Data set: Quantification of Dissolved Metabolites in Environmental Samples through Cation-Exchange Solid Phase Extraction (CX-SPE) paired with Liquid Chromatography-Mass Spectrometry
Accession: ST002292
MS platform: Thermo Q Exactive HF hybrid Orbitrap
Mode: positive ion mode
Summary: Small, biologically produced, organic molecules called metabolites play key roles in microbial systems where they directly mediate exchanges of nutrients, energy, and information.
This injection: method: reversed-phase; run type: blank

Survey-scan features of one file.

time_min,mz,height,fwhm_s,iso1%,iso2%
2.94,262.238,7.0e4,5,-,-
2.95,216.096,2.7e5,67,-,-
2.95,145.122,2.5e5,4,-,-
2.95,228.098,1.3e5,4,-,-
2.95,169.122,9.7e4,12,-,-
2.95,213.280,8.7e4,8,-,-
2.95,251.201,8.2e4,4,-,-
2.95,231.108,7.4e4,4,-,-
2.95,162.594,6.7e4,4,-,-
2.95,163.674,6.5e4,4,-,-
2.95,169.141,5.4e4,4,-,-
2.95,252.198,2.8e5,4,14,-
2.95,186.044,2.7e5,4,-,-
2.95,121.557,2.6e5,4,-,-
2.95,201.089,2.5e5,5,-,-
2.95,111.021,2.1e5,33,-,-
2.95,347.241,2.0e5,4,20,-
2.95,142.123,1.6e5,4,-,-
2.95,262.050,1.5e5,5,-,-
2.95,229.122,1.4e5,4,-,-
2.95,263.058,1.4e5,4,-,-
2.95,233.097,1.2e5,4,-,-
2.95,202.016,1.0e5,4,-,-
2.95,204.054,9.6e4,4,-,-
2.95,149.035,8.8e4,325,-,-
2.95,236.222,7.1e4,5,-,-
2.95,110.049,6.3e4,4,-,-
2.95,162.583,5.9e4,4,-,-
2.96,119.054,1.8e5,4,-,-
2.96,142.572,1.4e5,4,-,-
2.96,288.112,1.1e5,4,-,-
2.96,130.086,1.1e5,4,-,-
2.96,145.017,9.5e4,4,-,-
2.97,130.967,9.5e4,16,-,-
2.97,207.585,8.9e4,4,-,-
2.97,188.563,2.6e5,11,-,-
2.97,211.144,2.4e5,4,12,-
2.97,223.001,7.9e4,2,-,-
2.98,229.072,7.4e4,217,-,-
2.98,248.051,6.4e4,155,-,-
2.99,214.903,7.1e4,5,-,-
3.00,197.097,7.9e4,2,-,-
3.01,151.091,9.3e4,2,-,-
3.03,135.117,6.1e4,11,-,-
3.03,153.127,5.7e4,6,-,-
3.04,197.097,2.0e5,4,-,-
3.04,151.091,1.9e5,4,-,-
3.04,178.080,6.4e4,4,-,-
3.04,137.133,5.9e4,4,-,-
3.04,158.549,8.7e4,3,-,-
3.04,99.014,6.1e4,1,-,-
3.05,101.060,8.7e4,8,-,-
3.05,174.149,6.0e4,4,-,-
3.06,129.055,8.8e4,4,-,-
3.06,218.073,7.6e4,4,-,-
3.06,125.060,2.1e5,5,-,-
3.06,207.159,1.4e5,10,-,-
3.07,252.217,1.1e5,9,-,-
3.08,229.141,1.3e5,9,-,-
3.08,99.014,7.7e4,6,-,-
3.08,208.133,1.6e5,5,-,-
3.09,119.049,5.1e4,5,-,-
3.10,95.086,2.0e5,5,-,-
3.12,125.096,1.2e5,6,-,-
3.12,143.107,1.8e5,5,-,-
3.12,232.154,1.4e5,5,-,-
3.14,110.522,1.6e5,4,-,-
3.15,134.060,1.4e5,4,-,-
3.15,99.014,8.2e4,2,-,-
3.16,214.904,7.3e4,4,-,-
3.17,147.044,1.2e5,5,-,-
3.17,113.097,5.9e4,5,-,-
3.18,292.100,6.9e4,4,-,-
3.22,136.076,2.2e5,5,10,-
3.22,129.128,1.1e5,4,-,-
3.22,99.014,7.4e4,10,-,-
3.22,111.117,5.9e4,5,-,-
3.22,120.056,5.0e4,4,-,-
3.26,188.564,2.2e5,12,-,-
3.29,139.092,5.0e4,4,-,-
3.33,170.118,5.8e4,5,-,-
3.34,214.253,5.2e4,2,-,-
3.35,188.564,2.0e5,3,-,-
3.36,138.055,1.2e5,5,-,-
3.39,164.071,5.3e4,5,-,-
3.39,301.137,1.3e5,8,16,-
3.39,213.924,6.2e4,4,-,-
3.40,279.155,5.4e4,7,-,-
3.40,324.213,6.2e4,6,-,-
3.41,111.021,3.8e5,14,-,-
3.41,99.513,2.3e5,6,-,-
3.41,115.964,1.8e5,69,-,-
3.41,181.012,1.8e5,4,-,-
3.41,214.903,6.3e4,4,-,-
3.41,130.967,1.1e5,48,-,-
3.45,188.564,2.8e5,5,-,-
3.46,273.955,7.9e4,156,-,-
3.46,214.903,7.1e4,2,-,-
3.46,213.280,6.8e4,6,-,-
3.48,227.070,5.2e4,4,-,-
3.49,167.549,2.2e5,237,-,-
3.49,102.533,1.1e5,14,-,-
3.50,93.070,5.9e4,5,-,-
3.50,135.117,2.1e5,4,-,-
3.50,107.086,1.2e5,7,-,-
3.51,151.075,5.9e4,5,-,-
3.52,99.014,8.5e4,14,-,-
3.52,127.112,7.9e4,5,-,-
3.53,135.044,1.7e5,5,-,-
3.54,125.096,2.7e5,5,-,-
3.54,163.039,1.1e5,6,-,-
3.54,152.570,8.9e4,4,-,-
3.54,221.060,8.5e4,4,-,-
3.54,286.096,7.6e4,4,-,-
3.54,141.062,5.2e4,4,-,-
3.55,216.095,2.3e5,18,-,-
3.55,273.167,1.6e5,9,-,-
3.55,251.186,1.0e5,8,-,-
3.55,97.102,5.3e4,5,-,-
3.55,211.040,5.9e4,3,-,-
3.55,207.044,5.4e4,5,-,-
3.56,157.086,1.2e5,5,-,-
3.56,148.052,1.1e5,3,-,-
3.56,175.097,9.2e4,4,-,-
3.56,338.025,8.0e4,3,-,-
3.56,208.036,6.9e4,3,-,-
3.56,219.105,5.4e4,3,-,-
3.57,99.532,3.5e5,196,-,-
3.57,210.538,2.1e5,4,-,-
3.57,231.051,1.7e5,4,24,-
3.57,219.544,1.5e5,3,-,-
3.57,91.028,1.4e5,222,-,-
3.57,254.070,1.0e5,4,-,-
3.57,243.044,1.0e5,4,-,-
3.57,157.134,1.9e5,4,-,-
3.57,150.091,8.1e4,5,-,-
3.57,326.181,5.2e4,3,-,-
3.58,188.564,3.0e5,6,-,-
3.58,99.014,7.9e4,1,-,-
3.59,141.091,1.5e5,6,-,-
3.59,171.102,5.2e4,31,-,-
3.61,99.014,7.7e4,2,-,-
3.61,202.144,5.7e4,5,-,-
3.63,437.236,2.1e5,5,19,-
3.63,136.076,1.2e5,5,-,-
3.63,415.254,6.2e4,4,-,-
3.63,460.312,8.3e4,4,-,-
3.63,99.014,7.3e4,2,-,-
3.63,183.102,6.8e4,18,-,-
3.64,165.091,9.5e4,6,-,-
3.65,214.903,5.5e4,3,-,-
3.66,230.175,5.8e4,4,-,-
3.68,213.280,6.6e4,13,-,-
3.68,214.903,6.1e4,10,-,-
3.69,204.139,9.7e4,4,-,-
3.71,446.260,7.5e4,4,28,-
3.71,99.014,7.0e4,5,-,-
3.71,169.057,5.2e4,4,-,-
3.72,155.070,1.2e5,4,-,-
3.72,111.044,8.2e4,5,-,-
3.73,188.564,3.0e5,8,-,-
3.76,329.040,5.3e4,120,-,-
3.78,99.014,7.4e4,2,-,-
3.78,213.925,6.5e4,16,-,-
3.80,222.207,6.4e4,5,-,-
3.80,121.065,1.8e5,5,-,-
3.80,199.131,6.3e4,6,-,-
3.81,177.149,8.6e4,6,-,-
3.81,99.014,7.0e4,2,-,-
3.81,245.915,5.0e4,169,-,-
3.82,115.958,9.2e4,209,-,-
3.82,213.092,7.0e4,5,-,-
3.82,223.000,5.5e4,5,-,-
3.83,188.564,2.8e5,3,-,-
3.83,174.995,8.9e4,107,-,-
3.83,167.086,6.7e4,4,-,-
3.83,195.081,6.5e4,4,-,-
3.84,316.064,9.2e4,3,-,-
3.85,237.091,1.1e5,5,-,-
3.85,223.000,5.6e4,7,-,-
3.86,236.113,2.6e5,4,11,-
3.86,102.533,1.5e5,18,-,-
3.86,151.092,5.3e4,6,-,-
3.87,159.065,1.8e5,4,-,-
3.87,208.155,1.3e5,4,-,-
3.87,322.051,1.2e5,3,-,-
3.87,241.068,7.5e4,4,-,-
3.87,236.186,3.4e5,4,-,-
3.87,131.107,9.7e4,4,-,-
3.87,217.191,8.8e4,7,-,-
3.87,264.144,8.3e4,4,-,-
3.87,210.538,5.9e4,3,-,-
3.87,183.989,5.7e4,10,-,-
3.88,213.110,3.6e5,4,-,-
3.88,101.060,3.2e5,4,-,-
3.88,172.133,2.5e5,9,-,-
3.88,172.556,8.5e4,4,-,-
3.88,246.087,8.0e4,3,-,-
3.88,194.115,7.2e4,8,-,-
3.88,162.055,5.4e4,4,-,-
3.88,218.984,5.0e4,6,-,-
3.88,256.167,4.9e4,4,-,-
3.88,109.102,1.5e5,14,-,-
3.89,142.123,1.3e5,4,-,-
3.89,233.186,8.9e4,3,-,-
3.89,124.112,6.1e4,4,-,-
3.89,170.118,3.7e5,3,9,-
3.89,188.564,3.2e5,5,-,-
3.89,188.128,2.3e5,3,-,-
3.89,102.533,1.5e5,3,-,-
3.89,167.107,1.5e5,6,-,-
3.89,210.110,7.2e4,4,-,-
3.90,146.060,3.6e5,4,9,-
3.90,99.014,6.3e4,2,-,-
3.90,183.138,6.0e4,4,-,-
3.93,166.080,5.9e4,5,-,-
3.93,183.989,5.4e4,6,-,-
3.94,111.021,3.2e5,32,-,-
3.94,188.563,3.1e5,2,-,-
3.94,179.037,1.9e5,359,-,-
3.97,314.085,6.2e4,3,-,-
3.98,207.159,2.8e5,4,13,-
3.98,252.217,2.0e5,4,15,-
3.98,229.141,1.3e5,4,-,-
3.98,99.014,6.8e4,5,-,-
3.98,151.097,5.3e4,7,-,-
3.99,188.564,3.3e5,5,-,-
3.99,224.186,1.1e5,4,-,-
4.00,137.060,2.6e5,4,9,-
4.01,203.082,5.2e4,4,-,-
4.02,139.112,2.4e5,4,12,-
4.02,102.533,1.6e5,8,-,-
4.03,157.122,9.7e4,5,-,-
4.04,174.055,9.2e4,3,-,-
4.05,188.564,3.0e5,4,-,-
4.06,161.060,5.0e4,5,-,-
4.07,99.014,6.5e4,8,-,-
4.09,111.021,3.5e5,18,-,-
4.11,102.533,1.7e5,2,-,-
4.12,188.564,3.2e5,3,-,-
4.12,280.212,7.6e4,6,-,-
4.12,257.136,1.5e5,5,-,-
4.12,235.154,7.2e4,6,-,-
4.13,213.925,6.5e4,4,-,-
4.14,214.254,5.0e4,3,-,-
4.15,225.160,1.3e5,3,-,-
4.15,476.307,1.2e5,4,22,-
4.15,140.107,6.3e4,7,-,-
4.16,204.102,1.7e5,3,-,-
4.16,169.122,1.1e5,25,-,-
4.16,156.138,7.5e4,4,-,-
4.16,481.263,5.8e4,6,-,-
4.17,183.989,5.5e4,25,-,-
4.17,194.118,1.9e5,33,-,-
4.17,102.533,1.7e5,4,-,-
4.18,188.564,3.5e5,4,-,-
4.19,214.903,5.2e4,11,-,-
4.20,151.112,1.2e5,20,-,-
4.20,145.065,7.8e4,13,-,-
4.20,490.286,6.7e4,2,-,-
4.22,165.578,5.5e4,9,-,-
4.22,467.106,5.5e4,3,-,-
4.23,382.150,1.2e5,3,-,-
4.23,99.014,6.4e4,8,-,-
4.24,252.080,2.9e5,3,21,-
4.24,231.567,1.6e5,2,19,-
4.24,107.086,1.2e5,20,-,-
4.24,405.136,8.0e4,3,-,-
4.25,222.149,6.1e4,4,-,-
4.27,102.533,1.9e5,4,-,-
4.28,187.144,1.6e5,3,-,-
4.28,185.117,6.3e4,13,-,-
4.28,135.117,5.7e4,5,-,-
4.28,171.138,7.2e4,4,-,-
4.29,153.128,6.3e4,4,-,-
4.30,188.564,3.3e5,6,-,-
4.30,165.983,5.4e4,32,-,-
4.31,182.154,1.4e5,8,-,-
4.31,183.102,1.1e5,5,-,-
4.31,121.065,1.1e5,5,-,-
4.31,105.954,5.7e4,4,-,-
4.31,99.014,5.3e4,4,-,-
4.32,103.956,1.6e5,3,-,-
4.32,200.128,9.9e4,4,-,-
4.32,183.186,6.8e4,10,-,-
4.32,102.533,2.5e5,5,-,-
4.32,123.965,1.7e5,4,-,-
4.32,205.084,1.1e5,3,-,-
4.34,169.134,9.3e4,4,-,-
4.35,223.000,5.2e4,26,-,-
4.35,155.107,1.4e5,5,-,-
4.35,124.112,7.8e4,4,-,-
4.36,207.088,2.5e5,2,12,-
4.36,205.097,1.1e5,3,-,-
4.37,188.564,3.3e5,3,-,-
4.37,246.170,6.4e4,3,-,-
4.37,224.128,5.6e4,7,-,-
4.38,206.082,1.6e5,3,-,-
4.41,102.533,2.3e5,2,-,-
4.41,183.989,5.6e4,8,-,-
4.43,103.038,5.6e4,21,-,-
4.45,111.021,3.3e5,7,-,-
4.45,159.117,7.7e4,4,-,-
4.46,102.041,5.3e4,8,-,-
4.46,206.118,5.2e4,4,-,-
4.46,99.014,5.0e4,2,-,-
4.47,328.101,3.4e5,3,20,-
4.47,143.107,1.0e5,6,-,-
4.48,188.564,3.6e5,8,-,-
4.48,288.939,5.1e4,53,-,-
4.49,102.533,2.2e5,7,-,-
4.49,125.096,9.8e4,8,-,-
4.49,105.034,7.3e4,4,-,-
4.52,144.138,3.7e5,5,10,-
4.52,99.014,4.9e4,4,-,-
4.53,370.075,6.0e4,3,-,-
4.55,188.564,3.3e5,1,-,-
4.55,146.060,1.2e5,4,-,-
4.56,236.222,8.9e4,4,-,-
4.56,260.186,5.3e4,3,-,-
4.57,213.146,7.3e4,5,-,-
4.57,183.989,5.2e4,8,-,-
4.57,314.085,4.9e4,3,-,-
4.58,193.974,5.0e4,40,-,-
4.58,222.149,1.0e5,3,-,-
4.59,275.143,9.2e4,3,-,-
4.59,303.174,4.9e4,22,-,-
4.61,230.085,1.8e5,4,-,-
4.61,340.260,1.5e5,3,25,-
4.62,166.123,6.4e4,7,-,-
4.63,102.533,2.1e5,3,-,-
4.63,187.144,9.1e4,4,-,-
4.64,157.123,6.6e4,4,-,-
4.64,139.112,8.8e4,5,-,-
4.66,182.129,1.4e5,4,-,-
4.66,102.028,5.2e4,8,-,-
4.66,99.014,4.9e4,3,-,-
4.67,160.031,8.9e4,123,-,-
4.67,276.913,8.5e4,78,-,-
4.67,180.102,1.9e5,3,-,-
4.68,161.060,6.6e4,4,-,-
4.68,213.925,5.1e4,6,-,-
4.69,150.092,1.2e5,8,-,-
4.69,163.039,5.6e4,4,-,-
4.70,183.988,5.6e4,3,-,-
4.71,134.072,7.2e4,3,-,-
4.71,197.117,5.6e4,5,-,-
4.73,121.029,2.0e5,3,-,-
4.73,206.082,8.1e4,4,-,-
4.73,520.334,7.0e4,24,35,-
4.73,173.117,6.4e4,3,-,-
4.73,102.533,2.5e5,6,-,-
4.73,149.060,2.2e5,4,-,-
4.73,164.060,1.6e5,3,-,-
4.73,109.102,1.4e5,10,-,-
4.73,291.065,7.1e4,2,-,-
4.74,138.055,7.1e4,5,-,-
4.74,99.014,5.4e4,2,-,-
4.75,190.050,1.1e5,3,-,-
4.76,148.076,1.2e5,5,-,-
4.76,181.034,6.6e4,293,-,-
4.77,155.107,1.4e5,8,-,-
4.77,102.533,2.5e5,3,-,-
4.77,138.995,7.8e4,94,-,-
4.77,167.070,7.4e4,4,-,-
4.77,190.090,6.5e4,3,-,-
4.77,183.989,6.4e4,10,-,-
4.78,166.080,1.4e5,3,-,-
4.79,278.910,5.6e4,62,-,-
4.79,216.160,2.4e5,3,15,-
4.79,198.149,5.5e4,3,-,-
4.80,161.060,6.7e4,4,-,-
4.81,102.533,2.2e5,1,-,-
4.81,134.071,6.6e4,3,-,-
4.82,107.086,1.5e5,16,-,-
4.82,342.080,1.3e5,2,20,-
4.82,350.083,7.7e4,3,-,-
4.83,191.104,5.7e4,13,-,-
4.83,153.128,6.1e4,6,-,-
4.84,163.075,8.7e4,6,-,-
4.84,181.086,8.3e4,4,-,-
4.84,147.044,4.9e4,5,-,-
4.84,214.050,4.9e4,2,-,-
4.85,134.090,1.5e5,1,-,-
4.85,135.117,6.9e4,5,-,-
4.85,102.533,2.5e5,3,-,-
4.85,181.090,5.4e4,21,-,-
4.87,190.050,7.0e4,3,-,-
4.88,139.112,8.1e4,8,-,-
4.88,307.085,7.6e4,5,-,-
4.88,172.071,3.2e5,4,17,-
4.88,102.533,2.3e5,3,-,-
4.88,152.059,1.0e5,3,-,-
4.89,266.061,1.2e5,3,-,-
4.89,213.925,4.9e4,4,-,-
4.89,183.115,1.4e5,3,-,-
4.89,292.092,7.2e4,4,-,-
4.89,183.988,6.6e4,2,-,-
4.89,260.076,6.5e4,4,-,-
4.89,333.119,6.1e4,3,-,-
